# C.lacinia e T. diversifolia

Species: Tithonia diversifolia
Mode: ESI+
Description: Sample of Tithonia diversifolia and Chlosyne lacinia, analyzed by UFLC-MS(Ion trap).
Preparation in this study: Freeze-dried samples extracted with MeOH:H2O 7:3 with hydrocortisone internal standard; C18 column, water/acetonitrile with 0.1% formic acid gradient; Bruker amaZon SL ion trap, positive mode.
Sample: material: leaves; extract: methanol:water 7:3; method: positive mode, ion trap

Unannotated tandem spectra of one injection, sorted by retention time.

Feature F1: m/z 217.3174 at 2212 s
mz,intensity
81.2292,100

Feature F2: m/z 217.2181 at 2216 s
mz,intensity
146.2107,91
148.0526,22
149.0229,100
189.2728,61

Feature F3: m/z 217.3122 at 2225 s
mz,intensity
81.1837,100
172.0858,28

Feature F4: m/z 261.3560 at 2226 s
mz,intensity
201.1167,48
214.9922,73
215.3089,36
243.2422,100

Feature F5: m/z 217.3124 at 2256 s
mz,intensity
157.0859,47
161.1794,100

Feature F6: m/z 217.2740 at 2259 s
mz,intensity
81.1357,100
148.9452,4

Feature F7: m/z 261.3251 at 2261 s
mz,intensity
214.2103,28
233.9295,85
243.0232,100

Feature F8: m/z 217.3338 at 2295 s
mz,intensity
135.1480,100

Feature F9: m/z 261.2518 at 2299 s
mz,intensity
102.2298,9
197.1488,100

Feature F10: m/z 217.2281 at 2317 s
mz,intensity
189.1478,100

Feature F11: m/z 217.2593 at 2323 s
mz,intensity
81.0819,27
158.9605,60
175.1375,3
177.0547,100

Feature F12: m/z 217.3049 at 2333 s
mz,intensity
91.1793,100
176.0228,65

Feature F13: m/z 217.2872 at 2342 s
mz,intensity
91.1450,100

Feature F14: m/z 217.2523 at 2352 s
mz,intensity
215.9896,100

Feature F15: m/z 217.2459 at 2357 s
mz,intensity
149.0229,100
189.1875,3

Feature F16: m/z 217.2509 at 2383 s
mz,intensity
170.0197,15
174.9920,100

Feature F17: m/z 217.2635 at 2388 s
mz,intensity
81.1783,100

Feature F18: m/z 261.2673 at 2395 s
mz,intensity
124.2096,33
192.0228,28
199.0857,100
243.1480,89

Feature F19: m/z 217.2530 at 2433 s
mz,intensity
176.0938,100

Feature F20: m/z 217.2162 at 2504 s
mz,intensity
63.2656,100

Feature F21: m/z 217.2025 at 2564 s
mz,intensity
157.1790,100

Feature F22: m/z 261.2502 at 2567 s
mz,intensity
215.2110,100
220.1672,3
234.2715,10

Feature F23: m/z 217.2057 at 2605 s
mz,intensity
193.0231,100

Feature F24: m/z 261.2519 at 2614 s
mz,intensity
91.0485,24
150.0845,100

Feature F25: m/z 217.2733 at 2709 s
mz,intensity
82.0237,100

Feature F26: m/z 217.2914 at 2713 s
mz,intensity
185.1166,44
188.3037,100

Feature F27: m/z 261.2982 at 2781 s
mz,intensity
175.9610,100

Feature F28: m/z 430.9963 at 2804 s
mz,intensity
159.0493,13
227.0144,100
294.9930,10
311.3675,3
362.9868,83

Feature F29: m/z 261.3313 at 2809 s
mz,intensity
86.3617,3
192.9293,85
215.0546,100
243.1713,75

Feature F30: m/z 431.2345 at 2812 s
mz,intensity
159.0094,6
227.0022,73
295.0120,14
362.9934,100

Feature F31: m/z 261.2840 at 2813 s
mz,intensity
122.9861,18
159.0533,54
205.2097,71
215.2719,100

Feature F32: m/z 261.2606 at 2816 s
mz,intensity
215.0862,100

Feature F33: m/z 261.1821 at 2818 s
mz,intensity
123.0534,19
192.1795,64
192.9295,100

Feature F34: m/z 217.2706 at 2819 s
mz,intensity
81.0137,100
172.0185,16

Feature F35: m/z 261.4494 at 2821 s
mz,intensity
125.0855,56
192.9877,4
203.0852,38
215.0857,67
243.2032,100

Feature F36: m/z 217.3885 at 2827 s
mz,intensity
81.1141,100
91.1731,48

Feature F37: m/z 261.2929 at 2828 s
mz,intensity
193.9863,100
215.1737,4
217.2733,36
242.2730,24

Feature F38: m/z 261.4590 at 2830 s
mz,intensity
108.0858,27
176.0853,33
197.1278,56
215.1812,100
243.1444,93

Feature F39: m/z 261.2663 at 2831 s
mz,intensity
109.1163,32
137.1784,32
199.1795,100
203.1110,74
225.2299,36
233.1789,20
243.1169,35

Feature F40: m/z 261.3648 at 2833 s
mz,intensity
172.9545,6
201.0227,40
215.1874,100
225.2046,5
243.1893,81

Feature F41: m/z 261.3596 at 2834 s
mz,intensity
133.0724,3
184.1795,35
190.2097,19
199.1485,39
201.2106,100
203.0860,29
214.9979,58
215.2163,70
243.1477,31

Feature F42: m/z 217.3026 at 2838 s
mz,intensity
81.0959,45
149.0236,26
176.0647,100

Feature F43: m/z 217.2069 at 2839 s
mz,intensity
149.0485,2
157.1169,22
175.0592,100
176.0856,4

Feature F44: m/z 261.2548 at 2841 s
mz,intensity
108.1477,32
148.0547,37
149.1174,30
173.1643,77
175.9919,22
186.9911,10
193.0546,20
197.2389,100
201.1481,31
214.1479,18
215.1988,56
220.0279,30
225.0800,3
243.1599,97

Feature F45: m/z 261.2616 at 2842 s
mz,intensity
108.0633,53
149.1166,22
187.1478,23
190.2092,6
194.0852,20
198.2106,39
199.1290,8
201.1866,43
217.2421,64
243.1439,100

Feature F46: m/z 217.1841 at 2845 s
mz,intensity
81.1166,2
159.0219,2
175.0217,100
176.0731,8
177.0546,3

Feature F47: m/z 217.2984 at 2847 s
mz,intensity
175.0417,2
175.9455,25
176.1714,58
177.0857,100
194.0851,16
199.2100,48

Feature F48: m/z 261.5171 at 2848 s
mz,intensity
108.0547,15
176.0229,19
194.0532,6
201.2426,100
215.2394,21
217.1792,23
225.0825,3
238.0542,22
243.1789,79

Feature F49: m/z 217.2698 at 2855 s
mz,intensity
136.0534,15
173.0230,8
174.9808,43
175.1837,20
176.0659,100

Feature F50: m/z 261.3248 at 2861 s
mz,intensity
173.0881,15
179.2107,29
199.2088,2
201.2488,26
215.1706,10
218.9908,5
219.8851,11
220.0572,6
225.1791,11
232.2728,5
237.8151,5
238.1190,5
242.2733,22
243.2207,100

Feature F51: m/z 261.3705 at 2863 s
mz,intensity
155.8671,34
187.1780,4
193.8984,6
199.1264,19
201.1034,17
203.2077,2
215.1809,63
220.0080,13
225.2419,13
238.0234,5
243.1927,100
244.9915,10
259.0233,14

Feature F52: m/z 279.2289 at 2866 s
mz,intensity
149.1796,27
173.1169,2
194.1792,7
201.1037,15
201.2241,2
205.1412,2
219.1403,100
223.0227,2
234.8040,3
238.0581,2
243.2416,2
255.8353,3
274.2108,2
276.9608,5

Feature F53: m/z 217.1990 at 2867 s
mz,intensity
175.0189,100
176.0491,13
192.9639,6
194.9148,4
198.1481,2
201.2108,2

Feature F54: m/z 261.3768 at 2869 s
mz,intensity
133.0832,2
173.0813,7
199.1930,7
201.1673,16
215.1610,69
216.9290,5
217.2725,2
219.0541,5
219.9968,34
222.9915,6
225.1981,22
243.1375,100
243.3080,13
250.8986,6

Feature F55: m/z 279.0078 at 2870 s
mz,intensity
149.0896,6
188.1793,3
194.0856,2
201.1560,16
204.9005,5
205.1552,3
216.0542,2
219.1530,100
237.0270,4
241.2726,1
242.3062,3
255.9924,3

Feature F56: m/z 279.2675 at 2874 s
mz,intensity
109.1480,3
149.1174,69
159.1347,10
163.1172,4
194.0380,5
201.1292,13
205.0796,19
211.0148,6
219.1103,100
233.0858,4
238.0230,4
250.9643,4
255.9023,6
261.2276,7

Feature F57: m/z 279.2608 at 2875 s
mz,intensity
149.1046,23
201.0858,23
201.2362,3
205.1939,11
214.9913,2
215.2585,5
219.1621,100
221.1170,3
223.0859,3
233.1847,13
248.1480,4
251.1716,4
251.9298,2
255.9895,5

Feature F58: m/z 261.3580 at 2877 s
mz,intensity
150.1482,7
169.1680,11
189.1012,12
192.9918,14
199.1168,15
201.1792,18
203.1483,14
215.1768,52
218.9293,15
219.1864,10
225.1702,13
232.9609,11
238.0230,11
243.1596,100

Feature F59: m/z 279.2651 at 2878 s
mz,intensity
149.1381,47
173.1288,2
195.2417,4
201.1398,23
204.1676,9
205.2462,23
219.0901,100
233.1552,9
237.2733,8
238.0159,6
255.9882,7
258.2419,4
261.2073,7
267.7106,13

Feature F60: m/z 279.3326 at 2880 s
mz,intensity
81.1171,2
149.0750,44
173.1480,3
201.0866,14
205.2214,11
210.9606,3
219.0991,100
232.9919,2
233.2764,2
243.1795,5
247.2418,2
255.9940,4
256.9610,8

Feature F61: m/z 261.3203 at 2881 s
mz,intensity
171.2199,5
173.1798,20
183.1481,6
187.1468,3
197.2417,12
206.2103,3
215.1685,65
219.0205,3
219.2537,2
225.2414,5
233.2108,7
237.8667,4
243.1995,100
257.8982,9

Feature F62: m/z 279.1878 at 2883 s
mz,intensity
81.0439,3
149.1022,60
201.1686,24
204.9018,12
205.1434,2
215.2420,5
219.1225,100
233.1806,5
236.1173,3
250.9435,12
252.8672,11
261.2223,2

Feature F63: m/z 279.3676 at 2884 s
mz,intensity
149.0657,39
165.1167,4
201.1694,20
205.1193,20
205.2207,3
210.8356,4
215.2109,2
219.1064,100
221.0232,6
223.1598,2
233.2734,3
237.9670,4
243.2105,2
255.9474,7

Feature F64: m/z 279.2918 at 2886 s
mz,intensity
149.1334,27
185.0231,3
201.1186,23
205.1331,26
219.1203,100
221.0546,2
223.0536,2
233.1259,13
236.9608,3
237.8669,2
255.8772,5
257.8670,2
260.9610,8
261.2305,2

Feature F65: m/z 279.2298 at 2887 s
mz,intensity
149.1292,38
159.0542,4
187.0858,5
201.1581,14
204.9009,5
205.2135,4
218.1481,7
219.1374,100
221.0856,8
233.1393,11
237.8773,11
243.2107,4
254.0881,9
255.9018,9

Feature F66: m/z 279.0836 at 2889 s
mz,intensity
149.1120,31
201.1425,7
205.0853,11
219.1167,100
220.0855,4
232.9915,6
237.0353,13
246.2105,3
249.9973,3
250.2484,2
255.8976,4
256.1198,3
258.0613,4
273.1238,3

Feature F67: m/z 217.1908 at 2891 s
mz,intensity
146.1479,16
175.1036,100
176.0075,4
193.0717,22
193.7728,8
195.0542,11
201.1494,9

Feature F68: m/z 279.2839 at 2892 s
mz,intensity
149.1065,32
201.0838,32
205.1859,20
210.9916,2
219.1274,100
220.0858,2
223.1167,2
233.1545,5
241.7826,4
255.7126,2
255.9362,5
261.0858,2
273.9300,2

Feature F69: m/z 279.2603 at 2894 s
mz,intensity
149.0737,39
191.2419,9
200.9749,5
201.1806,4
205.0261,26
219.1418,100
236.2419,10
236.9923,5
251.1477,2
254.9605,3
256.0538,2
261.1167,5
274.0234,1
274.9295,2

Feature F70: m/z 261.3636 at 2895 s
mz,intensity
171.1851,12
183.1678,15
197.1285,26
199.1602,21
201.1230,29
203.1191,13
205.1796,9
215.2165,72
219.2393,19
220.0078,15
225.0979,14
237.9825,22
243.1380,100
243.2435,11

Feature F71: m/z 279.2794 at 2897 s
mz,intensity
149.1334,34
151.1480,3
201.0666,20
205.0916,16
205.2354,4
218.2123,3
219.1466,100
233.0642,3
256.0410,4
261.2108,4

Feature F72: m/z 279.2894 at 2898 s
mz,intensity
149.1166,39
167.0231,3
187.0850,2
191.1168,4
201.0983,19
205.0956,17
219.1315,100
220.2109,2
221.1797,5
223.2098,2
233.0221,1
237.9923,1
255.9505,6
260.8355,1

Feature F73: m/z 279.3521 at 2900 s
mz,intensity
120.0854,2
149.0932,19
150.8981,3
201.1215,14
203.9914,2
205.0761,12
219.0773,100
219.2744,5
220.0856,2
223.0610,7
233.1055,4
237.9529,4
243.2623,1
255.9156,3

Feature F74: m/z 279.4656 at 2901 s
mz,intensity
149.0969,20
173.0859,1
201.1367,30
205.1167,27
219.1463,100
220.0434,3
250.9225,5
251.1386,2
255.8262,3
256.7556,4
273.9294,1
274.2534,4

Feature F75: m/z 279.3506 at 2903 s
mz,intensity
149.1129,40
181.1481,2
191.0912,7
201.1386,18
205.1291,25
205.8348,3
219.1373,100
221.0230,4
237.0233,6
238.0210,4
250.9595,4
253.7734,9
255.9387,4
264.2106,4

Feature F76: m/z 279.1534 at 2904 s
mz,intensity
149.1269,48
161.2107,3
173.1954,3
201.1343,12
205.0909,33
211.1168,2
219.1395,100
243.1481,2
250.0860,2
250.9046,2
256.0546,4
256.8051,6
258.0855,3
276.8990,3

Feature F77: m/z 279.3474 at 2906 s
mz,intensity
108.0377,1
149.1066,59
173.1483,3
194.0228,3
201.1691,17
205.1570,11
219.1157,100
225.1793,3
238.9601,1
250.9752,7
255.8296,7
256.0762,2
261.2754,2

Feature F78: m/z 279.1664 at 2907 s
mz,intensity
149.1584,41
201.1316,25
205.1773,10
215.2729,2
219.1268,100
238.0230,3
243.2106,3
250.9184,7
255.9074,10
256.1736,1
261.1795,4
267.0233,6
269.0231,3

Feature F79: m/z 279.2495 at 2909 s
mz,intensity
149.1405,37
193.1169,3
201.1526,22
205.1384,12
219.1366,100
233.1796,2
238.0218,2
250.9052,9
255.8979,2
256.1534,2
258.0891,2

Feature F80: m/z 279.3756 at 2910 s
mz,intensity
149.1256,41
153.9302,3
173.0946,10
201.1104,17
204.9434,7
205.1947,12
219.1266,100
223.1797,2
249.2420,2
250.9282,4
253.9611,4
256.8680,3
261.0233,4
261.9922,2

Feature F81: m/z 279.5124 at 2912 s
mz,intensity
135.1794,1
149.1229,36
181.1798,3
201.1553,24
205.0559,8
219.1124,100
219.9910,1
233.2421,2
237.9285,1
238.1513,3
250.9927,12
255.8349,1
261.0975,5

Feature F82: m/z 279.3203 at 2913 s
mz,intensity
148.0544,6
149.1372,73
166.8668,4
201.1394,27
205.0465,29
205.2601,8
219.1456,100
223.1270,5
237.0236,6
237.8047,4
243.2422,3
250.9531,11
255.8589,5
273.9607,4

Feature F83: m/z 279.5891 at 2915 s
mz,intensity
149.1150,24
173.1474,1
201.1248,26
205.1220,19
219.1216,100
233.0231,3
238.0494,4
239.0236,1
243.1450,3
251.0437,2
255.9221,6
257.9291,2
262.2820,2
268.9607,3

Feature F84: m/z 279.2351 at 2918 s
mz,intensity
149.1376,44
187.1483,4
191.1219,3
201.1161,22
205.1672,37
215.0853,3
217.2421,6
219.1118,100
233.1395,13
243.2108,12
251.0727,13
256.0814,10
261.2978,2
270.7422,1

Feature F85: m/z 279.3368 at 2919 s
mz,intensity
149.1293,28
193.9840,3
201.1382,20
205.2117,16
215.1482,5
219.1491,100
233.1791,2
237.1790,2
238.9295,3
243.2418,4
251.0697,3

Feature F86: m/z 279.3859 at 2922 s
mz,intensity
149.1208,65
167.2109,3
183.0854,3
191.1797,1
201.1172,11
204.8634,8
205.1605,19
219.1270,100
233.2737,5
239.1170,2
250.9409,8
251.1840,11
255.9153,4

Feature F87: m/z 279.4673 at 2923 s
mz,intensity
149.1470,32
180.9295,2
191.0233,4
201.1408,19
205.1457,8
219.1480,100
220.1483,4
237.1278,4
238.0548,1
243.1169,3
253.2442,1
255.9577,3
261.1407,8

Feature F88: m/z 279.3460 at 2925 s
mz,intensity
149.1150,40
187.0857,3
191.0546,2
201.1569,23
205.1352,35
219.1302,100
221.0862,1
237.2110,2
250.9609,5
253.1171,5
255.9410,7

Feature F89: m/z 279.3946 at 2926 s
mz,intensity
149.1491,38
178.9919,2
183.1170,5
191.1871,4
201.1079,7
205.0850,15
215.1478,2
219.1269,100
221.2420,4
223.2048,3
243.2729,2
251.0217,6

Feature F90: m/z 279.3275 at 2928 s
mz,intensity
149.1291,90
167.0256,2
172.1167,4
190.9918,2
201.1766,11
205.1118,34
205.2562,2
219.1548,100
237.9678,9
250.9284,2
256.0223,2
261.2579,12
273.8983,2

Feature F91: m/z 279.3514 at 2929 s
mz,intensity
145.0540,2
149.1098,17
161.2106,3
166.9908,1
189.2419,2
201.1630,22
205.0785,9
219.1225,100
233.2103,2
261.1656,4
